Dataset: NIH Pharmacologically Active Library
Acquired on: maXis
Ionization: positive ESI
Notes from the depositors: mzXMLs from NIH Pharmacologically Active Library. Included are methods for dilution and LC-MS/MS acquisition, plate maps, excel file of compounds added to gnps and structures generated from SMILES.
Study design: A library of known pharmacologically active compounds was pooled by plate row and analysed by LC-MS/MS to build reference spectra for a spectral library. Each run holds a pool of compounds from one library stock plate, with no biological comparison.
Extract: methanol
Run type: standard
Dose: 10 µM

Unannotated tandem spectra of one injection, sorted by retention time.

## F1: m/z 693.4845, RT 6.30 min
strong (>30%): 155.1496 178.1170 270.9710 288.9276 307.0974 340.1698 375.2376 377.1755 414.2747 450.0814 468.6834 479.8266 522.8057 626.8368

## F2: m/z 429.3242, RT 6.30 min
strong (>30%): 429.3191
medium (5-30%): 53.0598 149.0697 159.0661 162.9476 163.1077 202.1113 257.0697 312.1710 316.1900 341.1579 371.8027 384.9183 403.1976

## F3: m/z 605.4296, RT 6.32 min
strong (>30%): 605.4237
medium (5-30%): 118.0978 150.1360 313.9644 331.2214 332.2400 333.1730 335.2688 527.5903 569.3506 589.8527 601.8524 602.8732 603.4647

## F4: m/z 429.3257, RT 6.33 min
strong (>30%): 132.0689 168.9882 202.1114 229.0861 241.0467 258.9943 261.1269 299.8823 302.3516 306.1147 339.2198 342.9580 370.2081 420.7531

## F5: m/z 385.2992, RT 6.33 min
strong (>30%): 95.0876 119.0862 127.8894 128.9540 138.1271 140.9624 155.0653 169.0063 239.8801 256.1356 271.9188 299.8719 321.1927 341.1249

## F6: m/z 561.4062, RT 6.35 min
strong (>30%): 561.4002
medium (5-30%): 107.9649 148.0799 152.9511 171.1059 198.9884 252.8874 260.2481 289.2186 345.9276 393.2291 423.0177 477.0491 483.8458

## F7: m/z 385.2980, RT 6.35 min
strong (>30%): 127.0064 167.0096 167.0430 179.9144 188.9138 190.0344 205.1302 213.1632 310.2584 313.2066 344.2233 369.3430 381.8631 383.3580

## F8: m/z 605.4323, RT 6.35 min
strong (>30%): 605.4292
medium (5-30%): 184.0707 189.0042 263.0393 274.1451 285.1847 316.3068 320.0878 326.1913 355.2213 447.1306 459.3161 502.4298 546.3648

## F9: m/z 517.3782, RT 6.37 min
strong (>30%): 100.0204 153.0175 160.9088 337.1628 342.3979 369.4043 390.2550 408.8362 437.6784 437.9366 452.2798 456.2715 486.8669 492.1819

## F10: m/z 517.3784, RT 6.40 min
strong (>30%): 377.1485 517.3707
medium (5-30%): 143.1091 171.1242 194.0169 241.1456 251.0929 270.9154 304.7824 326.9323 344.1495 355.8368 485.3268 515.4235

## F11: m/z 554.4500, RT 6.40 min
strong (>30%): 63.9636 115.9687 118.9580 124.1273 265.8746 280.8855 283.2659 284.2622 301.1485 340.3224 356.0847 367.3255 371.1785 551.3653

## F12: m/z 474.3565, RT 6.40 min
strong (>30%): 94.9568 121.0139 173.0903 218.9614 223.2437 228.8903 233.0766 244.8188 256.1101 287.1543 313.3033 394.2283 410.4435 463.3559

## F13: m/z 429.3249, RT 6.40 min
strong (>30%): 96.9218 132.0781 144.0773 158.0938 171.1060 187.8295 194.0142 214.1553 274.2869 303.6785 311.3091 312.2318 316.8487 383.9936

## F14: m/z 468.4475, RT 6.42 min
strong (>30%): 102.0928 311.2936 312.2976 368.3533 369.3594
medium (5-30%): 95.0829 113.1311 123.1230 154.0854 163.9017 215.1729 303.2416 311.0722 468.4406

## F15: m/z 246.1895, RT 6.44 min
strong (>30%): 230.1548 231.1593
medium (5-30%): 134.0993 174.0923 200.1015 201.1123 203.1350 214.1204 215.1319 216.1384 232.1626 246.1867
weak (<5%): 101.9343 231.2023

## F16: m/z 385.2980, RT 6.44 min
strong (>30%): 103.0182 120.0850 134.0961 139.0243 139.8939 144.0820 160.0867 221.1518 233.1523 240.9970 268.1638 309.2006 310.2020 322.2525

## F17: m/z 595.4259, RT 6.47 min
strong (>30%): 309.2045 310.2113
medium (5-30%): 209.0682 226.0594 249.0374 251.8817 263.1488 278.1367 309.1401 343.2230 393.2010 398.1894 415.3039 445.9021

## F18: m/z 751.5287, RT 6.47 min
strong (>30%): 145.0176 194.9326 253.0169 292.8854 330.9241 341.1649 377.1674 379.0715 454.9243 506.9362 592.3294 695.2701 700.7755 748.9027

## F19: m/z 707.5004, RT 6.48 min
strong (>30%): 251.8438 293.2499 303.9592 371.1617 398.8569 407.7619 464.8260 489.7162 516.4309 542.6443 559.2372 633.6012 679.3976 705.4724

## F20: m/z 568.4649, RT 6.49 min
strong (>30%): 102.0919 311.2942 368.3510
medium (5-30%): 123.1186 124.1183 144.9026 234.9915 312.2992 313.3086 367.0781 369.3551 373.1469 394.3542 394.3802

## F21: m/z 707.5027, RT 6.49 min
strong (>30%): 139.0806 180.9168 210.0508 292.8923 331.1378 370.2384 371.2539 523.4198 547.5421 603.2051 626.3730 648.6387 656.7334 705.4784

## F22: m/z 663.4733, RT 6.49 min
strong (>30%): 184.0733 203.1311 254.1040 375.1680 377.1675 391.8605 439.1967 481.2632 506.7751 530.3271 536.8923 599.8419 659.4700 660.4006

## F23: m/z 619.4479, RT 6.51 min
strong (>30%): 619.4406
medium (5-30%): 295.0248 418.0989 491.8898
weak (<5%): 137.1322 207.0729 280.8984 414.2661 419.2351 438.8986 445.8683 537.1133 575.2584 583.7770

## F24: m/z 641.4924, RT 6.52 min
strong (>30%): 203.1168 236.9174 251.1808 309.2142 342.9943 372.9352 374.9365 397.1891 426.2160 639.4001
medium (5-30%): 133.0839 425.2099 511.1346 636.6707

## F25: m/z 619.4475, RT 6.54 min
strong (>30%): 129.9888 201.0092 202.0857 360.4013 433.3709 437.2311 452.4530 477.1706 505.3558 557.8592 582.0668 582.1772 598.4730 611.4205

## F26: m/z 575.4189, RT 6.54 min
strong (>30%): 575.4135
medium (5-30%): 197.0531 257.2706 259.1062 308.8785 393.2077 552.1109
weak (<5%): 119.9542 132.0414 233.0977 288.2850 447.9809 487.9255 517.6757

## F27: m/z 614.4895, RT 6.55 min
strong (>30%): 133.0840 141.0900 172.9174 227.2010 234.9031 249.1161 288.9071 310.1986 329.1489 368.3490 394.3623 432.0419 499.4139 586.3674

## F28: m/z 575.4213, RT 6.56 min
strong (>30%): 139.8918 198.0520 221.9966 287.1174 311.1954 328.8245 358.1648 368.3075 393.2110 469.0932 475.3297 514.8049 543.7122 571.7089

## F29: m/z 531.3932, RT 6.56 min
strong (>30%): 531.3884
medium (5-30%): 75.8770 212.1012 265.9624 291.8718 298.1651 309.1869 366.1755 384.8445 425.9828 496.0135 519.4258 529.3384
weak (<5%): 292.9098

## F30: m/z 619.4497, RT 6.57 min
strong (>30%): 181.0054 221.1345 225.0853 233.1710 240.9233 271.1285 354.2095 361.9186 411.2183 445.9912 452.2589 453.1440 460.8277 616.7875

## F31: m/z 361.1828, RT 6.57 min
strong (>30%): 86.8709 95.8725 133.0622 149.0334 160.0819 171.0774 192.0510 227.9790 228.9356 248.9625 251.0143 295.1827 304.2443 351.9395

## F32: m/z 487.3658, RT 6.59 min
strong (>30%): 162.0748 219.0616 246.0598 247.9804 259.0232 286.2613 294.1473 306.1356 308.7704 327.3499 402.1633 409.8268 424.6526 484.3320

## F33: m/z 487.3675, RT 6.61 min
strong (>30%): 136.9368 161.1210 166.0670 190.8942 226.0866 228.1833 244.0689 253.7206 299.0867 308.8228 314.3172 323.7768 341.1654 352.2568

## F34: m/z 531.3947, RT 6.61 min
strong (>30%): 531.3899
medium (5-30%): 127.1096 148.9265 222.9464 225.0703 256.9007 262.9006 369.8023 454.0890 488.3173 493.3528 494.2241 495.3884 529.2695

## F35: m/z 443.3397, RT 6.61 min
strong (>30%): 443.3349
medium (5-30%): 143.8935 167.2026 172.9071 199.0362 212.1619 235.8804 257.1144 286.8543 294.2839 301.8259 312.2283 321.2070 441.1705

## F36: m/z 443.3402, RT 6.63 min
strong (>30%): 105.0729 166.9455 173.0983 199.1319 203.1741 236.9946 267.1193 297.7736 307.0525 335.2583 349.2937 385.1884 401.7289 429.3704

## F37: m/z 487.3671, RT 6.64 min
strong (>30%): 487.3611
medium (5-30%): 136.9299 299.1765 308.2009 312.2814 342.1590 381.1911 406.4498 409.8837 437.1753 438.1871 484.4990 485.1058 485.3800

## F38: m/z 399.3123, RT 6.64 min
strong (>30%): 110.0617 175.9564 191.0664 191.1943 195.0137 217.1044 217.7706 259.2413 267.1290 294.0555 309.1240 341.1566 387.3005 397.7933

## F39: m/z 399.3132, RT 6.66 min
strong (>30%): 399.3098
medium (5-30%): 93.0696 95.0500 121.0993 131.0805 176.0249 180.1336 202.1172 217.1160 220.9688 256.2122 295.1451 358.6772 397.3447

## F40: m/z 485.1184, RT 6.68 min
strong (>30%): 49.9620 166.9840 179.0508 190.9604 197.0478 224.0713 227.2044 268.2231 269.0125 297.1008 337.1412 343.1942 401.1744 470.0939

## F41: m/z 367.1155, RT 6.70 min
strong (>30%): 115.0556 125.0156 127.0129 143.0510 159.0453 171.0449 187.0391 189.0537
medium (5-30%): 151.0332 154.0759 173.0614 183.0425 197.0598 213.0525

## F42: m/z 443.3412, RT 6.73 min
strong (>30%): 443.3348
medium (5-30%): 105.9232 134.1032 139.8941 169.9702 174.1262 216.0703 250.2769 307.3697 340.0452 372.3827 391.2388 400.2420 437.2665

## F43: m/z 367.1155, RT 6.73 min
strong (>30%): 115.0511 125.0133 129.0716 153.0004 159.0450 184.8926 194.0697 198.9672 237.0803 237.9084 255.1038 270.1168 272.1060 297.1439

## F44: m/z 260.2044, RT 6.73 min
strong (>30%): 244.1695 245.1758 260.2010
medium (5-30%): 106.0585 140.9649 149.0310 157.1043 200.1075 228.1364 229.1498 230.1580 246.1999 250.2832 252.0432

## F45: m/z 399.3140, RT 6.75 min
strong (>30%): 67.9754 96.0752 119.0862 120.1113 126.9414 174.0185 198.1331 202.9469 204.0400 214.9395 269.8485 281.1424 296.1339 329.1564

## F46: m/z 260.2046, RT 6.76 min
strong (>30%): 244.1720 245.1761 260.2016
medium (5-30%): 110.8690 142.0800 162.1331 222.0854 228.1359 229.1493 232.1660 236.1434 243.9632 246.1441 258.1814

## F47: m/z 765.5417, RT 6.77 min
strong (>30%): 765.5369
medium (5-30%): 107.9628 117.0899 156.0782 173.0798 297.2103 372.2750 374.2938 380.1771 409.2186 446.7731 569.3268 597.1110 723.4379

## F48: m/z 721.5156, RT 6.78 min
strong (>30%): 185.0737 191.0040 343.2341 371.1681 372.3399 394.0027 404.2930 409.8062 487.1651 524.7775 547.5140 548.2222 593.8466 718.5549

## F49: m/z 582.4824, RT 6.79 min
strong (>30%): 311.2924 368.3505 369.3587
medium (5-30%): 102.0911 123.1169 158.9580 191.0260 312.2927 332.1309 341.2128 387.8326 388.7973 526.4247 527.4207

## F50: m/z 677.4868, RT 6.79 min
strong (>30%): 677.4810
medium (5-30%): 162.1380 236.1003 312.8648 353.7896 380.8018 401.3092 403.1933 460.9252 481.2717 566.6652 622.0319
weak (<5%): 346.0014 380.8367

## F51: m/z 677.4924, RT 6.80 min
strong (>30%): 184.8897 219.2087 226.9551 227.0361 236.1218 251.0297 320.1268 374.3127 472.7897 482.2621 483.2985 523.3835 536.3069 615.9861

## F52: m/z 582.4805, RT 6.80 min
strong (>30%): 102.0931 123.1149 311.2951 368.3506 369.3492
medium (5-30%): 95.0886 115.0400 132.8339 179.1783 280.9653 312.2926 348.8654 394.3861 582.4734

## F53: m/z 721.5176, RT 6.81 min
strong (>30%): 721.5109
medium (5-30%): 184.8870 199.0978 259.1543 307.2611 346.7831 368.3528 372.8433 374.3127 387.0688 389.2921 410.7375 465.8738 507.0620

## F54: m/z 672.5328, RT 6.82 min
strong (>30%): 77.9979 161.0224 307.1007 317.1887 329.7667 340.7755 376.9280 402.9337 403.3972 432.2778 509.8444 510.1635 574.8866 612.3264

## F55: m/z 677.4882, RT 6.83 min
strong (>30%): 677.4850
medium (5-30%): 118.0826 133.9832 146.0621 173.0770 338.0987 383.1629 390.2036 396.9395 411.0683 413.2704 481.2616 529.2918 604.8143

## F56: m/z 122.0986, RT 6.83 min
strong (>30%): 86.0288 106.0645 107.0692

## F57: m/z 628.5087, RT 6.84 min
strong (>30%): 107.0897 133.0909 184.8863 207.0673 270.0412 290.8929 295.1031 302.1334 313.9571 338.8017 344.1492 415.3162 467.1289 597.3925

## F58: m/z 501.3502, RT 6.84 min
strong (>30%): 105.1278 115.0229 119.0839 149.1280 203.2048 251.2157 277.1452 292.8889 311.1808 331.2247 332.0439 374.7055 415.1945 433.1969

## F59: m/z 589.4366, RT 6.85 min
strong (>30%): 589.4286
medium (5-30%): 109.1094 185.1116 200.8682 236.9452 259.1127 369.1478 379.3042 393.2139 504.1575 519.8470 559.8918
weak (<5%): 422.7760 565.1125

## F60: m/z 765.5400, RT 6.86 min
strong (>30%): 373.2315 471.1078 765.5482
medium (5-30%): 129.9843 239.1684 260.9870 277.2248 426.7178 472.8460 491.6652 494.5688 513.4639 569.6969 667.3491

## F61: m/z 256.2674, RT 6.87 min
strong (>30%): 165.0682 170.0986 256.2635
medium (5-30%): 100.0802 102.0964 130.1274 146.0934 171.1050 172.1019 184.1139 185.1199 198.0910 199.1317 238.1478

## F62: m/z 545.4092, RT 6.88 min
strong (>30%): 545.4011
medium (5-30%): 148.9823 218.1522 293.1347 302.1751 331.2540 349.1780 423.0218 444.1938 448.8030 479.3428 507.3312 542.3321 543.4565

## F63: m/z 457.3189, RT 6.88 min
strong (>30%): 126.9010 151.1742 166.0567 169.0632 229.1553 258.8406 264.1412 276.1722 278.8378 286.8205 364.1557 372.1981 410.1934 437.2579

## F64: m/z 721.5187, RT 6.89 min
strong (>30%): 107.9111 205.0077 243.9321 265.1319 274.9960 314.8431 364.7332 376.4029 432.7665 450.9728 616.2039 638.6667 679.4658 719.0175

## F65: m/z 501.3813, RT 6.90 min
strong (>30%): 501.3789
medium (5-30%): 118.9950 158.9669 184.8871 185.1118 226.9493 248.1654 249.1508 257.0346 316.9621 319.8494 354.2430 491.5905 498.4141

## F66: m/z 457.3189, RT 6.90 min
strong (>30%): 168.9856 181.0964 182.8899 219.9403 236.9729 241.2105 242.1326 248.1246 275.1544 283.1248 347.1578 411.3028 415.2963 455.2093

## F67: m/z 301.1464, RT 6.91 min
strong (>30%): 91.0549 129.0512 134.1101 188.0970 212.2025 212.2315 236.0516
medium (5-30%): 194.2221 198.1253 283.0880

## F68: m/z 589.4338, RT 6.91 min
strong (>30%): 124.1184 143.0139 199.1485 233.1951 250.1823 257.0506 286.1468 334.8062 355.2702 365.1096 467.3402 490.2896 541.0050 587.4286

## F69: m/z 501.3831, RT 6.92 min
strong (>30%): 129.9890 158.0988 167.9602 198.8764 278.1107 303.1449 311.7961 337.3641 347.7962 348.0598 397.1900 400.9392 444.5214 492.2795

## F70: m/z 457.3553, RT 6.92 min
strong (>30%): 457.3499
medium (5-30%): 165.1476 193.0425 221.1257 240.1702 250.2612 255.1716 275.1646 295.1973 337.2691 344.1535 375.0723 414.1253 444.0558

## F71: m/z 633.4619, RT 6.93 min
strong (>30%): 633.4595
medium (5-30%): 48.0270 183.1055 196.1687 254.9141 344.9441 428.9002 509.2028 519.2581 528.7663 559.9022 584.4807 631.4951 631.6402

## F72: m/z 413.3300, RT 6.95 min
strong (>30%): 135.1169 156.0881 167.0121 174.1340 187.9496 254.1613 268.1739 321.1427 330.9679 339.7038 342.2433 352.3314 390.2432 410.3846

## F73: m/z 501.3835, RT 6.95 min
strong (>30%): 114.9974 118.0437 134.0847 212.1184 248.0619 331.2105 332.9223 353.0901 360.2429 361.2787 384.1144 457.7648 459.3631 499.7968

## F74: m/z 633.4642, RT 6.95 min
strong (>30%): 633.4587
medium (5-30%): 134.9943 252.1695 256.1260 273.1738 295.9250 335.1594 351.3197 370.9206 407.9111 479.4038 534.1937 563.3636 619.5035

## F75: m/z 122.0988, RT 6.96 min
strong (>30%): 67.1003 101.0582 106.0675 107.0731 107.0898 122.0956
medium (5-30%): 108.9847

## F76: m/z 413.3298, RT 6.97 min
strong (>30%): 413.3248
medium (5-30%): 116.9370 118.0761 121.1035 130.1591 205.0902 212.1559 221.1105 222.1297 223.1126 278.1600 295.2404 315.2350 371.1158

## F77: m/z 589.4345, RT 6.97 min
strong (>30%): 589.4276
medium (5-30%): 140.1035 175.0964 184.8978 230.1052 277.1386 301.1344 310.2231 312.1506 321.2566 325.7814 462.2252 545.3621 582.3693

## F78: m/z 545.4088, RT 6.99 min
strong (>30%): 119.0861 133.0677 167.0917 185.8787 199.1511 203.1424 211.1164 243.1367 263.1133 274.1638 352.7982 365.1016 384.8985
medium (5-30%): 103.0546

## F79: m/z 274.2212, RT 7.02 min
strong (>30%): 258.1856 259.1918
medium (5-30%): 230.1546 232.1810 242.1559 244.1712 245.1727 260.1937
weak (<5%): 132.0803 174.0896 216.1362 243.1587 249.1354 255.2030

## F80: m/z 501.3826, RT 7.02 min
strong (>30%): 501.3771
medium (5-30%): 140.8938 141.0876 159.1212 213.1428 232.8912 254.8026 272.1352 277.1519 281.1813 325.1747 349.7471 439.2368 457.9435

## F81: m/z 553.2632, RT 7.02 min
strong (>30%): 120.0938 160.0792 169.9597 191.9928 220.1763 242.8483 250.1853 333.2745 376.2676 420.1855 435.3620 480.2188 551.3557 551.6575

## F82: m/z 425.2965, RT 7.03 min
strong (>30%): 67.9278 112.9512 121.1058 139.9693 145.9875 147.1199 172.1096 189.0151 197.0363 211.8865 300.8513 302.1508 312.1155 381.2487

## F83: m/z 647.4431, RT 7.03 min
strong (>30%): 122.9856 184.8857 227.9637 288.9275 301.2105 337.1590 350.8571 376.1595 447.7240 529.3378 601.4126 605.4803 644.0798 647.4379

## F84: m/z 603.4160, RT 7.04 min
strong (>30%): 603.4071
medium (5-30%): 102.0671 175.1519 179.0586 272.8451 308.8964 336.2937 400.3216 430.3150 505.1596 507.2597 550.1212 558.4241 583.3790

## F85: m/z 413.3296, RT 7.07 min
strong (>30%): 116.9715 158.0962 184.8898 282.2246 286.2477 291.1375 301.1331 303.0545 339.9202 367.1813 375.1721 398.3408 401.9557 410.3063

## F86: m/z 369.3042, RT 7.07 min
strong (>30%): 142.1583 144.0869 173.1112 180.9705 186.0906 191.1830 224.1038 240.1668 261.1672 269.2375 272.1058 312.2001 324.2281 367.2729

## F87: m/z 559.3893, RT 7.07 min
strong (>30%): 165.0477 202.0661 216.1754 219.1057 269.1689 303.1515 305.1786 349.2672 413.2626 436.0518 455.2177 513.3650 519.3104 533.3293

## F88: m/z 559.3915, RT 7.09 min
strong (>30%): 95.0848 145.0849 165.1270 204.9593 207.8730 249.1351 288.8465 324.2138 327.8974 413.2708 467.0304 512.3555 513.3516 550.0883

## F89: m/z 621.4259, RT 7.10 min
strong (>30%): 621.4186
medium (5-30%): 184.8817 246.0067 292.2219 396.9518 446.8151 486.1866 489.6772 545.3884 557.3709 567.3862 590.4716 612.8785 619.4077

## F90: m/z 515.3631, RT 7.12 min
strong (>30%): 184.8844 515.3600
medium (5-30%): 101.0602 135.1215 187.1129 213.0674 269.8682 301.7878 304.9875 310.1253 406.8908 448.3057 472.2882 500.3666

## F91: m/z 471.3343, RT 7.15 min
strong (>30%): 471.3288
medium (5-30%): 107.0383 184.0895 186.8596 203.0801 222.1268 231.1873 259.8693 267.0895 359.3291 360.3183 389.2646 396.9872 436.7751
